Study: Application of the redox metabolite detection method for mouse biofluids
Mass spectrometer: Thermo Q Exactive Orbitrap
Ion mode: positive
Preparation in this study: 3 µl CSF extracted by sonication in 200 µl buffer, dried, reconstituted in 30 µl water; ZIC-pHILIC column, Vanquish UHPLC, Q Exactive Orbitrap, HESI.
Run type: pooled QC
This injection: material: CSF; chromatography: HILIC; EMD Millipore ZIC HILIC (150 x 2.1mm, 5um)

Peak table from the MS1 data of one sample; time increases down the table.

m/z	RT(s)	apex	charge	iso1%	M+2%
221.138	778	1.6e4	-	-	-
347.071	780	2.5e4	-	-	-
138.091	780	2.4e4	-	-	-
240.142	780	2.1e4	-	-	-
212.986	780	1.9e4	-	-	-
158.118	780	1.7e4	-	-	-
203.223	783	3.4e4	-	-	-
686.199	783	2.5e4	-	-	-
400.885	783	2.2e4	-	-	-
111.055	783	2.0e4	-	-	-
178.122	783	2.0e4	-	-	-
241.154	783	1.8e4	-	-	-
190.050	783	1.8e4	-	-	-
211.952	783	1.7e4	-	-	-
435.300	783	1.5e4	-	-	-
183.138	785	2.2e4	-	-	-
174.998	785	1.9e4	-	-	-
340.882	785	1.8e4	-	-	-
98.984	787	3.5e4	-	-	-
217.950	787	2.9e4	-	-	-
218.984	787	2.5e4	-	-	-
232.042	787	2.2e4	-	-	-
832.237	787	2.0e4	-	-	-
244.932	789	3.9e4	-	-	-
109.101	789	2.7e4	-	-	-
280.162	789	2.7e4	-	-	-
288.195	789	2.1e4	-	-	-
196.105	789	2.0e4	-	-	-
202.933	789	1.9e4	-	-	-
120.024	789	1.9e4	-	-	-
452.880	789	1.9e4	-	-	-
250.891	789	1.9e4	-	-	-
164.930	791	5.9e4	-	-	-
192.138	791	2.4e4	-	-	-
532.384	791	1.9e4	-	-	-
116.053	791	1.8e4	-	-	-
223.169	791	1.6e4	-	-	-
260.912	794	2.3e4	-	-	-
203.183	794	2.2e4	-	-	-
175.131	794	1.6e4	-	-	-
197.117	794	1.6e4	-	-	-
125.038	796	3.0e4	-	-	-
241.154	796	2.0e4	-	-	-
170.117	796	2.0e4	-	-	-
223.096	796	1.9e4	-	-	-
156.102	796	1.8e4	-	-	-
240.096	796	1.8e4	-	-	-
182.024	796	1.7e4	-	-	-
405.299	796	1.7e4	-	-	-
492.403	796	1.7e4	-	-	-
128.071	796	1.6e4	-	-	-
360.362	796	1.5e4	-	-	-
221.003	798	4.9e4	-	-	-
322.909	798	3.3e4	-	-	-
169.086	798	2.5e4	-	-	-
521.380	798	2.3e4	-	-	-
266.914	798	2.3e4	-	-	-
203.143	798	2.3e4	-	-	-
131.162	798	2.3e4	-	-	-
155.118	798	2.2e4	-	-	-
157.086	798	1.9e4	-	-	-
476.198	798	1.8e4	-	-	-
177.112	798	1.6e4	-	-	-
344.891	800	2.5e4	-	-	-
121.101	800	2.3e4	-	-	-
189.135	800	2.3e4	-	-	-
118.086	800	2.0e4	-	-	-
217.107	800	1.6e4	-	-	-
211.952	800	1.6e4	-	-	-
98.984	802	3.3e4	-	-	-
183.102	802	2.5e4	-	-	-
163.112	802	2.2e4	-	-	-
255.008	802	1.8e4	-	-	-
698.253	802	1.6e4	-	-	-
161.128	805	7.1e4	-	-	-
220.919	805	2.5e4	-	-	-
493.349	805	2.4e4	-	-	-
169.133	805	2.3e4	-	-	-
188.941	805	2.0e4	-	-	-
170.925	805	2.0e4	-	-	-
187.133	805	1.8e4	-	-	-
340.882	805	1.6e4	-	-	-
416.373	807	2.5e4	-	-	-
218.936	807	2.2e4	-	-	-
174.001	807	2.1e4	-	-	-
166.064	807	1.9e4	-	-	-
204.087	807	1.8e4	-	-	-
150.128	807	1.7e4	-	-	-
535.264	807	1.6e4	-	-	-
220.133	807	1.6e4	-	-	-
115.075	809	2.4e4	-	-	-
154.086	809	2.1e4	-	-	-
322.294	809	2.1e4	-	-	-
118.050	809	2.1e4	-	-	-
174.998	809	1.9e4	-	-	-
196.133	809	1.7e4	-	-	-
183.138	809	1.6e4	-	-	-
198.112	809	1.6e4	-	-	-
347.071	811	5.3e4	-	-	-
369.053	811	2.6e4	-	-	-
